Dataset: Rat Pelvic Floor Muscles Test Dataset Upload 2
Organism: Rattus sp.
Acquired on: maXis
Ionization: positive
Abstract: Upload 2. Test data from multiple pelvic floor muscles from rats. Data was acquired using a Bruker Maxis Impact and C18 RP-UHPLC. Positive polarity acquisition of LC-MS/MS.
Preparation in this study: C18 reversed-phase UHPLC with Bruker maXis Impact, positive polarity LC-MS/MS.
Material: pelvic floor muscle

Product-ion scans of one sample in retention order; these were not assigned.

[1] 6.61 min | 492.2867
86.0978 = 47
95.0867 = 31
97.0657 = 35
99.0445 = 79
104.1085 = 269
109.0684 = 60
109.1026 = 31
111.0436 = 31
111.0821 = 55
113.0636 = 41
123.0455 = 72
123.0805 = 53
125.0025 = 94
137.0998 = 34
169.0905 = 56
184.0758 = 999
195.0882 = 61
209.0831 = 42
258.1168 = 54
277.1076 = 37
313.2773 = 102
478.3357 = 36

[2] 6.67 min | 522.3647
86.0983 = 48
104.1082 = 258
123.0817 = 22
125.0003 = 51
184.0751 = 999
185.0781 = 84
258.1138 = 36
339.2939 = 44
504.3546 = 40
522.3627 = 191

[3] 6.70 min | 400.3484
85.0300 = 999
86.0341 = 54
95.0878 = 30
109.1020 = 44
123.1177 = 23
144.1029 = 195
239.2420 = 36
257.2480 = 20
341.2740 = 207
342.2731 = 31
400.3493 = 812

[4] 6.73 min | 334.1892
85.0674 = 50
91.0518 = 44
95.0846 = 55
97.0635 = 91
101.0600 = 67
105.0351 = 289
107.0887 = 61
109.0682 = 76
119.0882 = 62
123.0832 = 72
131.0720 = 55
149.0609 = 999
150.0634 = 149

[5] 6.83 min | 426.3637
85.0299 = 810
86.0345 = 31
95.0877 = 42
97.0653 = 24
109.1007 = 31
121.1046 = 24
123.1199 = 22
135.1178 = 29
144.1032 = 160
247.2421 = 20
255.1631 = 19
265.2562 = 41
266.2575 = 23
269.1791 = 24
283.1941 = 19
297.2096 = 23
367.2890 = 118
368.2944 = 21
426.3640 = 999

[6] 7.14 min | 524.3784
86.0980 = 44
104.1077 = 223
125.0009 = 55
184.0750 = 999
185.0774 = 44
258.1118 = 28
341.3092 = 51
506.3699 = 41
507.3692 = 22
524.3791 = 175

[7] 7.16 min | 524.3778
86.0973 = 43
104.1077 = 238
125.0003 = 74
184.0749 = 999
185.0793 = 74
258.1122 = 35
341.3091 = 50
506.3653 = 40
524.3782 = 203

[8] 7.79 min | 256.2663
85.1030 = 34
88.0766 = 82
102.0913 = 107
107.0868 = 49
121.1026 = 40
123.0824 = 85
137.1005 = 55
144.1389 = 36
159.1171 = 55
213.0375 = 36
256.2663 = 999

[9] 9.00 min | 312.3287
60.0471 = 56
111.0452 = 62
121.0627 = 37
123.0403 = 118
123.0807 = 82
137.0957 = 99
149.0983 = 43
175.0790 = 38
181.0834 = 117
183.0654 = 73
217.1220 = 42
218.8713 = 37
268.3011 = 48
310.3129 = 400
312.3286 = 999

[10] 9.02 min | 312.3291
60.0469 = 101
83.0867 = 49
85.1032 = 79
95.0483 = 48
95.0856 = 58
123.0436 = 125
123.0804 = 117
125.0654 = 50
135.0828 = 53
144.0880 = 52
163.1154 = 68
181.0836 = 155
183.0632 = 88
223.0963 = 61
237.1086 = 53
310.3120 = 449
312.3284 = 999

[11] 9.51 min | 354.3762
85.1028 = 12
88.0758 = 9
95.0861 = 9
97.0655 = 12
99.0448 = 11
101.0599 = 11
102.0929 = 12
109.1020 = 14
113.0594 = 10
123.0417 = 12
123.0829 = 15
133.1022 = 12
137.0577 = 10
137.0957 = 15
144.1397 = 10
195.0950 = 12
223.0938 = 11
284.2968 = 380
285.3008 = 87
286.3043 = 9
352.3551 = 9
354.3764 = 999

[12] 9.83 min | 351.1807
86.0981 = 529
95.0869 = 296
97.0651 = 312
113.0633 = 315
123.0798 = 559
131.0696 = 332
151.1523 = 283
181.0850 = 730
193.0830 = 460
221.1146 = 329
263.1246 = 283
291.1176 = 411
293.1335 = 618
349.1639 = 430
349.1943 = 552
351.1769 = 999

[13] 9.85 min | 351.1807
60.0486 = 326
109.1018 = 687
121.1018 = 358
123.0436 = 456
123.0814 = 620
131.0710 = 407
163.0740 = 424
179.1010 = 330
181.0835 = 624
193.0822 = 739
209.0817 = 582
221.1175 = 638
223.0956 = 652
235.0992 = 389
237.1119 = 529
284.2949 = 491
291.1559 = 403
293.1343 = 901
295.1498 = 382
349.1710 = 550
349.2012 = 999
349.2754 = 340

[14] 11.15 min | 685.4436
123.0420 = 28
137.0580 = 18
181.0816 = 15
193.0827 = 9
195.0994 = 16
197.0786 = 14
209.0807 = 12
223.0939 = 10
251.1279 = 12
253.1047 = 10
255.1211 = 23
329.1594 = 15
343.1745 = 9
381.1982 = 10
385.1903 = 12
496.2751 = 10
497.2737 = 15
552.3422 = 9
553.3410 = 14
609.4095 = 17
683.6013 = 20
685.4431 = 999

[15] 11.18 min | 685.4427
123.0414 = 25
137.0565 = 12
181.0830 = 11
183.0634 = 7
193.0818 = 8
195.1004 = 8
197.0790 = 15
209.0789 = 11
237.1092 = 10
255.1198 = 11
295.1515 = 7
313.1630 = 7
329.1552 = 11
381.1890 = 7
496.2738 = 11
497.2769 = 9
552.3395 = 8
553.3364 = 14
609.4048 = 15
665.4643 = 12
683.6016 = 9
685.4423 = 999

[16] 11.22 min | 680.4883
123.0414 = 302
137.0560 = 108
181.0837 = 115
195.0990 = 100
197.0772 = 155
211.0965 = 97
223.0966 = 122
255.1200 = 119
293.1383 = 99
323.1446 = 102
329.1606 = 96
439.2063 = 124
495.2707 = 696
496.2746 = 308
551.3349 = 999
552.3352 = 292
553.3394 = 118
607.3967 = 824
608.3998 = 407
663.4606 = 552
664.4605 = 353
665.4675 = 108

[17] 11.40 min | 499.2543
74.0982 = 196
123.0416 = 999
137.0578 = 249
179.0682 = 170
179.1034 = 318
181.0840 = 409
183.0644 = 244
193.0822 = 166
195.0990 = 306
197.0787 = 328
209.0790 = 258
211.0951 = 138
223.0942 = 214
235.1292 = 166
237.1099 = 286
251.1622 = 136
255.1236 = 247
293.1389 = 136
295.1545 = 299
309.1660 = 143
369.1869 = 156
497.2775 = 176

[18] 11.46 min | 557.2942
121.0619 = 200
123.0414 = 999
137.0576 = 424
181.0834 = 593
193.0819 = 305
195.0985 = 403
197.0773 = 439
209.0764 = 284
211.0938 = 235
223.0974 = 212
237.1104 = 409
239.0892 = 260
251.1271 = 306
253.1042 = 254
253.1396 = 217
255.1220 = 226
267.1208 = 246
295.1508 = 374
311.1473 = 194
313.1630 = 198
329.1570 = 257
555.2816 = 195

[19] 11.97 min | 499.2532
74.0982 = 204
121.0633 = 194
123.0415 = 999
137.0568 = 458
163.0727 = 184
179.0665 = 225
179.1037 = 169
181.0832 = 445
193.0844 = 203
195.0981 = 423
197.0800 = 277
209.0772 = 236
221.1137 = 218
223.0934 = 342
235.1299 = 218
237.1110 = 269
251.1270 = 165
253.1044 = 187
253.1377 = 175
255.1221 = 509
295.1540 = 305
311.1459 = 172
